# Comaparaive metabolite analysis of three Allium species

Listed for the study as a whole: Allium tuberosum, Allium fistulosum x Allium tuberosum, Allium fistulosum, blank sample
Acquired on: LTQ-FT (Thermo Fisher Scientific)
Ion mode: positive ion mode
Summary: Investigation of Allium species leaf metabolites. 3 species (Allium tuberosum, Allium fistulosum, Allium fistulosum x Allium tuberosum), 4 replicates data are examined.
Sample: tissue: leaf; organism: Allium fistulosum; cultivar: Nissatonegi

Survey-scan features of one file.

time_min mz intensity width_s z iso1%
42.35 223.064 1.0e4 14 - -
42.38 318.093 1.4e4 33 - -
42.38 465.116 1.1e4 12 - -
42.41 610.295 3.7e4 32 - -
42.41 142.097 1.2e4 21 - -
42.44 481.162 1.8e4 16 - -
42.47 489.037 2.4e4 16 - -
42.47 345.282 1.8e4 34 - -
42.47 810.470 1.3e4 9 - -
42.50 266.233 2.7e4 105 - -
42.50 777.233 1.2e4 21 - -
42.53 1103.706 3.0e4 285 - -
42.53 558.921 2.1e4 33 - -
42.53 716.228 1.1e4 12 - -
42.53 378.018 9.5e3 14 - -
42.56 540.612 8.1e4 9 - -
42.56 358.368 4.2e4 9 - -
42.56 810.881 3.3e4 34 - -
42.59 316.092 2.9e4 7 - -
42.59 483.050 2.5e4 48 - -
42.59 1101.734 1.4e4 14 - -
42.59 614.164 1.0e4 18 - -
42.62 1120.731 1.5e4 35 - -
42.68 704.210 1.5e4 13 - -
42.68 516.042 1.5e4 25 - -
42.68 297.137 1.3e4 19 - -
42.71 463.122 3.7e4 22 - -
42.71 224.012 3.2e4 13 - -
42.71 613.175 9.8e3 29 - -
42.74 628.207 1.3e4 16 - -
42.74 630.202 1.1e4 52 - -
42.77 1125.686 2.0e4 70 - -
42.77 811.389 1.6e4 18 - -
42.80 480.157 6.7e4 54 - -
42.80 381.036 4.3e4 240 - -
42.80 540.605 3.3e4 16 3 60
42.80 541.615 1.7e4 22 - -
42.80 558.586 1.7e4 29 - -
42.80 1134.747 1.6e4 16 - -
42.80 851.255 1.2e4 15 - -
42.80 380.042 9.7e3 23 - -
42.83 609.311 2.3e4 202 - -
42.83 142.098 1.4e4 32 - -
42.83 539.140 1.2e4 15 - -
42.83 311.995 1.1e4 11 - -
42.86 810.883 3.1e4 61 - -
42.86 607.265 1.6e4 37 - -
42.86 371.156 1.0e4 8 - -
42.89 466.132 1.1e4 17 - -
42.92 541.282 4.4e4 135 - -
42.92 378.040 4.0e4 13 1 21
42.92 378.028 2.8e4 30 - -
42.92 465.134 1.3e4 22 - -
42.92 1102.668 1.2e4 35 - -
42.92 316.096 1.2e4 21 - -
42.95 308.001 3.2e4 130 - -
42.97 628.185 1.6e4 19 - -
43.00 599.410 5.7e4 17 1 32
43.00 541.275 1.7e4 10 - -
43.00 609.319 1.3e4 10 - -
43.00 554.186 1.0e4 17 - -
43.02 611.169 7.8e4 296 1 46
43.02 378.028 2.6e4 9 - -
43.02 583.377 2.2e4 9 - -
43.02 583.443 1.7e4 14 - -
43.05 590.062 1.5e4 21 - -
43.05 631.191 1.3e4 47 - -
43.05 480.149 1.2e4 18 - -
43.05 584.446 1.1e4 11 - -
43.08 519.139 4.7e4 124 - -
43.08 224.012 3.0e4 25 - -
43.08 512.273 2.4e4 42 - -
43.08 380.026 1.4e4 47 - -
43.08 591.069 1.3e4 14 - -
43.10 309.998 3.2e4 82 - -
43.10 463.121 2.5e4 16 - -
43.13 612.290 1.4e4 68 - -
43.13 777.234 1.0e4 17 - -
43.13 376.021 9.6e3 38 - -
43.15 389.102 3.1e4 8 - -
43.15 628.183 1.4e4 24 - -
43.21 520.138 1.5e4 40 - -
43.21 236.165 1.1e4 13 - -
43.24 1101.734 1.3e4 24 - -
43.26 482.154 1.8e4 91 - -
43.26 1118.690 1.3e4 70 - -
43.29 619.437 2.4e4 10 - -
43.29 812.422 2.4e4 76 - -
43.29 810.842 1.5e4 40 - -
43.32 810.434 5.2e4 38 - -
43.32 378.029 2.2e4 22 - -
43.32 380.042 1.2e4 17 - -
43.35 389.104 2.6e4 14 - -
43.35 594.157 1.6e4 50 - -
43.38 382.029 2.8e4 106 - -
43.38 224.012 2.5e4 24 - -
43.38 266.233 2.2e4 121 - -
43.38 1495.668 1.6e4 39 - -
43.41 643.210 1.6e4 33 - -
43.41 317.090 1.4e4 19 - -
43.44 280.248 2.3e4 19 - -
43.44 541.616 1.5e4 33 - -
43.44 1102.667 1.2e4 14 - -
43.44 519.129 1.1e4 22 - -
43.49 563.056 1.5e4 29 - -
43.52 1101.667 2.4e4 31 - -
43.52 607.265 1.4e4 19 - -
43.55 1132.741 4.2e4 107 1 70
43.55 371.156 1.1e4 9 - -
43.55 925.273 9.9e3 21 - -
43.58 235.176 2.3e4 60 - -
43.58 811.366 1.2e4 13 - -
43.58 377.046 1.2e4 52 - -
43.61 610.295 3.6e4 15 - -
43.61 389.100 1.8e4 15 - -
43.61 811.379 1.8e4 106 - -
43.61 558.586 1.6e4 16 - -
43.61 629.203 1.4e4 19 - -
43.64 1139.615 1.2e4 17 - -
43.64 702.198 9.6e3 16 - -
43.67 378.028 2.7e4 26 - -
43.70 224.012 2.4e4 11 - -
43.70 669.173 1.7e4 35 - -
43.73 371.101 2.3e4 27 - -
43.73 489.037 1.8e4 58 - -
43.73 540.956 1.2e4 18 - -
43.73 810.471 1.1e4 11 - -
43.77 378.040 4.8e4 35 1 20
43.77 376.032 3.5e4 85 - -
43.77 810.884 3.1e4 33 - -
43.77 625.277 1.3e4 9 - -
43.77 541.274 1.3e4 21 - -
43.77 1134.748 1.0e4 20 - -
43.80 469.354 7.4e4 275 - -
43.80 1137.303 2.9e4 60 - -
43.80 866.986 1.9e4 37 - -
43.83 463.118 2.3e4 19 - -
43.83 609.240 2.0e4 161 - -
43.86 519.139 6.0e4 44 - -
43.89 480.158 7.7e4 330 - -
43.89 1137.972 2.0e4 49 - -
43.89 1136.967 1.4e4 39 - -
43.89 810.972 1.0e4 38 - -
43.89 516.043 1.0e4 21 - -
43.92 465.134 1.5e4 27 - -
43.95 866.736 2.0e4 52 - -
43.99 1137.006 6.0e4 66 - -
43.99 537.143 3.6e4 21 - -
43.99 345.282 2.0e4 110 - -
43.99 554.186 1.8e4 16 - -
43.99 380.025 1.3e4 73 - -
43.99 540.621 1.2e4 57 3 92
43.99 1134.746 1.1e4 10 - -
44.02 1138.343 4.2e4 52 - -
44.02 198.185 1.1e4 35 - -
44.05 1138.009 8.6e4 70 - -
44.05 558.920 1.4e4 14 - -
44.09 235.183 5.1e4 10 1 27
44.09 1137.377 1.0e4 24 - -
44.12 1137.637 2.5e4 33 - -
44.12 540.940 2.4e4 56 - -
44.12 389.100 1.4e4 39 - -
44.12 811.388 1.3e4 22 - -
44.15 607.265 1.9e4 37 - -
44.15 668.177 1.6e4 64 - -
44.19 481.157 2.5e4 87 - -
44.19 889.235 1.3e4 20 - -
44.22 818.414 2.0e4 68 - -
44.22 1155.316 1.1e4 14 - -
44.22 464.141 1.1e4 8 - -
44.22 380.042 1.0e4 31 - -
44.25 810.873 2.3e4 22 - -
44.25 867.238 1.6e4 14 - -
44.25 406.138 1.6e4 10 - -
44.25 1120.732 1.5e4 23 - -
44.25 380.025 1.2e4 44 - -
44.29 520.138 2.1e4 54 - -
44.29 1136.970 1.2e4 17 - -
44.29 236.178 1.1e4 35 - -
44.32 376.031 4.2e4 36 - -
44.32 610.295 3.4e4 12 - -
44.32 818.916 1.7e4 112 - -
44.32 590.062 1.4e4 16 - -
44.32 925.272 1.2e4 10 - -
44.35 389.100 1.3e4 28 - -
44.35 311.995 1.2e4 54 - -
44.38 1141.664 1.8e4 23 - -
44.38 540.622 1.1e4 23 - -
44.42 537.142 3.7e4 47 - -
44.42 394.361 1.3e4 16 - -
44.42 379.043 1.0e4 48 - -
44.48 810.434 4.8e4 50 - -
44.51 1124.649 2.0e4 15 - -
44.51 628.210 1.5e4 31 - -
44.51 811.388 1.4e4 13 - -
44.51 480.151 1.3e4 37 - -
44.51 612.291 1.2e4 71 - -
44.51 538.141 1.2e4 71 - -
44.54 378.039 4.1e4 21 - -
44.54 198.185 1.1e4 15 - -
44.58 378.029 2.7e4 25 - -
44.58 1101.666 2.1e4 49 1 69
44.58 816.215 1.7e4 104 - -
44.61 541.282 3.5e4 7 - -
44.61 297.137 1.9e4 7 - -
44.61 391.285 1.1e4 46 - -
44.64 377.047 1.2e4 33 - -
44.67 556.173 5.0e4 101 - -
44.67 555.167 1.5e4 84 - -
44.67 890.235 1.3e4 18 - -
44.69 224.012 1.9e4 28 - -
44.69 1134.747 1.1e4 30 - -
44.72 389.116 4.9e4 344 - -
44.72 1495.656 1.4e4 11 - -
44.79 810.872 2.6e4 11 - -
44.79 553.360 1.4e4 13 - -
44.82 1120.733 1.7e4 11 - -
44.85 463.123 5.7e4 15 - -
44.85 309.998 3.4e4 146 - -
44.85 378.028 3.0e4 16 - -
44.88 482.154 1.8e4 20 - -
44.88 465.134 1.7e4 17 - -
44.91 382.030 2.7e4 76 - -
44.91 609.240 1.8e4 36 - -
44.91 406.139 1.2e4 24 - -
44.94 634.409 3.4e4 9 - -
44.94 540.605 3.0e4 27 - -
44.94 377.046 9.7e3 20 - -
44.97 463.115 1.9e4 95 - -
44.97 389.100 1.8e4 31 - -
44.97 297.137 1.8e4 36 - -
44.97 380.043 1.1e4 18 - -
45.00 810.434 4.9e4 22 - -
45.00 810.885 3.1e4 11 - -
45.00 469.361 1.1e4 31 - -
45.03 224.012 1.8e4 16 - -
45.03 702.201 1.4e4 77 - -
45.03 391.102 1.4e4 18 - -
45.03 553.262 1.2e4 22 - -
45.06 467.124 1.3e4 15 - -
45.06 380.024 1.1e4 44 - -
45.09 236.184 8.0e4 15 - -
45.09 540.940 2.1e4 25 - -
45.09 1125.650 1.4e4 13 - -
45.09 628.184 1.4e4 27 - -
45.09 390.103 1.0e4 11 - -
45.12 482.154 2.0e4 45 - -
45.12 473.065 1.3e4 89 - -
45.12 1123.718 1.2e4 11 - -
45.12 811.456 1.1e4 18 - -
45.15 470.358 2.4e4 121 - -
45.15 541.616 1.6e4 11 - -
45.18 198.185 1.1e4 11 - -
45.21 235.178 4.6e4 51 - -
45.21 483.050 1.5e4 38 - -
45.21 541.275 1.2e4 13 - -
45.24 371.101 2.8e4 25 - -
45.24 480.152 1.6e4 22 - -
45.24 553.360 1.1e4 18 - -
45.27 607.266 1.3e4 15 - -
45.27 461.331 1.3e4 27 - -
45.30 249.206 2.5e4 18 - -
45.30 343.267 1.9e4 40 - -
45.30 643.209 1.2e4 20 - -
45.33 379.043 1.4e4 61 - -
45.33 1134.748 1.2e4 13 - -
45.36 223.519 1.1e4 16 - -
45.39 618.429 8.5e4 13 1 49
45.39 601.416 3.3e4 9 1 62
45.39 519.133 1.9e4 11 - -
45.39 630.202 1.1e4 16 - -
45.42 583.416 6.3e4 11 1 47
45.42 389.117 5.2e4 14 - -
45.42 594.158 2.3e4 29 - -
45.42 891.234 1.4e4 13 - -
45.42 599.411 1.0e4 27 - -
45.45 810.842 1.4e4 92 - -
45.45 1132.703 1.4e4 16 - -
45.45 376.021 1.1e4 27 - -
45.45 810.973 9.5e3 29 - -
45.48 264.090 1.3e4 13 - -
45.51 1253.537 1.3e4 13 - -
45.54 378.029 3.3e4 60 - -
45.54 538.141 1.5e4 50 - -
45.54 628.210 1.2e4 34 - -
45.57 512.273 1.2e4 47 - -
45.60 702.201 1.2e4 14 - -
45.60 569.191 1.1e4 9 - -
45.60 612.211 9.8e3 18 - -
45.63 810.884 3.4e4 25 - -
45.63 249.206 2.9e4 16 - -
45.63 811.376 1.6e4 87 - -
45.66 308.001 3.8e4 119 - -
45.66 557.172 1.1e4 25 - -
45.72 376.032 5.0e4 36 - -
45.72 382.030 3.2e4 51 - -
45.72 818.415 1.9e4 38 - -
45.72 519.131 1.8e4 14 - -
45.72 389.100 1.2e4 13 - -
45.75 810.871 2.4e4 14 - -
45.75 1124.720 2.1e4 13 - -
45.75 297.083 1.1e4 29 - -
45.75 612.291 1.0e4 36 - -
45.78 553.263 2.4e4 27 - -
45.78 631.191 1.7e4 38 - -
45.78 1495.665 1.5e4 9 - -
45.81 810.318 1.1e4 20 - -
45.81 521.117 1.0e4 14 - -
45.84 308.001 3.9e4 9 - -
45.84 266.233 2.3e4 38 - -
45.84 611.181 1.2e4 33 - -
45.87 810.436 4.6e4 72 - -
45.90 687.185 2.0e4 54 - -
45.93 818.917 1.6e4 25 - -
45.93 311.995 1.5e4 25 - -
45.96 810.381 3.9e4 29 - -
45.96 554.186 1.8e4 92 - -
45.96 463.149 1.3e4 29 - -
45.96 1253.536 1.2e4 7 - -
45.96 609.320 9.5e3 7 - -
45.99 378.029 3.3e4 9 - -
45.99 481.157 2.5e4 22 - -
46.02 390.107 3.0e4 11 - -
46.05 376.032 4.1e4 20 - -
46.05 389.103 3.4e4 11 - -
46.05 537.166 1.3e4 90 - -
46.08 520.145 1.4e4 16 - -
46.08 445.121 1.3e4 20 - -
46.08 811.457 1.1e4 38 - -
46.11 554.167 2.8e4 18 1 46
46.11 540.146 1.7e4 49 - -
46.11 553.360 1.6e4 65 - -
46.11 553.597 1.6e4 50 - -
46.11 1140.620 1.4e4 61 - -
46.14 541.283 3.9e4 27 - -
46.14 702.200 1.3e4 22 - -
46.14 297.083 1.3e4 25 - -
46.17 463.113 1.3e4 67 - -
46.20 271.188 9.9e3 9 - -
46.20 1118.691 9.9e3 20 - -
46.23 674.441 3.0e4 11 - -
46.23 255.060 1.2e4 13 - -
46.23 376.022 9.7e3 18 - -
46.27 811.406 4.1e4 25 - -
46.27 609.240 2.2e4 81 1 48
46.27 372.101 1.4e4 22 - -
46.27 464.142 1.2e4 38 - -
46.27 236.177 1.2e4 24 - -
46.30 628.184 3.1e4 13 - -
46.30 609.312 2.3e4 121 - -
46.30 556.162 1.1e4 9 - -
46.33 817.213 1.3e4 18 - -
46.33 380.043 1.0e4 36 - -
46.36 469.355 6.4e4 76 1 40
46.36 376.032 4.5e4 20 - -
46.36 465.135 2.6e4 18 - -
46.36 611.159 1.5e4 15 - -
46.39 610.296 3.9e4 126 - -
46.39 309.998 3.6e4 136 - -
46.39 464.123 2.6e4 36 - -
46.39 345.282 1.6e4 14 - -
46.45 644.207 1.1e4 13 - -
46.48 810.902 8.4e4 603 - -
46.48 519.131 1.4e4 33 - -
46.48 1254.540 1.2e4 18 - -
46.48 612.292 1.2e4 16 - -
46.51 1123.753 1.3e4 20 - -
46.54 378.029 3.8e4 36 - -
46.54 482.154 1.6e4 16 - -
46.54 465.121 1.4e4 13 - -
46.57 628.185 1.9e4 27 - -
46.57 811.439 1.8e4 36 - -
46.57 389.097 1.1e4 78 - -
46.60 235.183 6.8e4 7 - -
46.60 537.158 2.5e4 67 - -
46.60 593.149 1.1e4 24 - -
46.60 376.051 9.8e3 25 - -
46.63 674.441 2.0e4 11 - -
46.63 613.175 1.4e4 16 - -
46.66 541.274 1.5e4 16 - -
46.69 618.429 8.5e4 13 1 46
46.69 389.121 2.2e4 38 - -
46.69 601.416 1.9e4 13 - -
46.69 380.025 1.8e4 78 - -
46.72 583.416 6.1e4 11 1 56
46.72 376.032 4.2e4 32 - -
46.72 554.186 1.7e4 45 - -
46.75 810.379 3.7e4 43 - -
46.75 1123.719 2.4e4 36 - -
46.75 343.267 1.3e4 52 - -
46.75 702.230 1.2e4 20 - -
46.75 264.090 1.0e4 20 - -
46.78 389.102 3.9e4 13 - -
46.78 463.184 9.5e3 16 - -
46.81 609.321 1.2e4 11 - -
46.84 378.029 2.9e4 14 - -
46.84 704.193 1.1e4 13 - -
46.87 481.161 1.2e4 18 - -
46.87 610.243 1.2e4 45 - -
46.87 629.184 1.1e4 11 - -
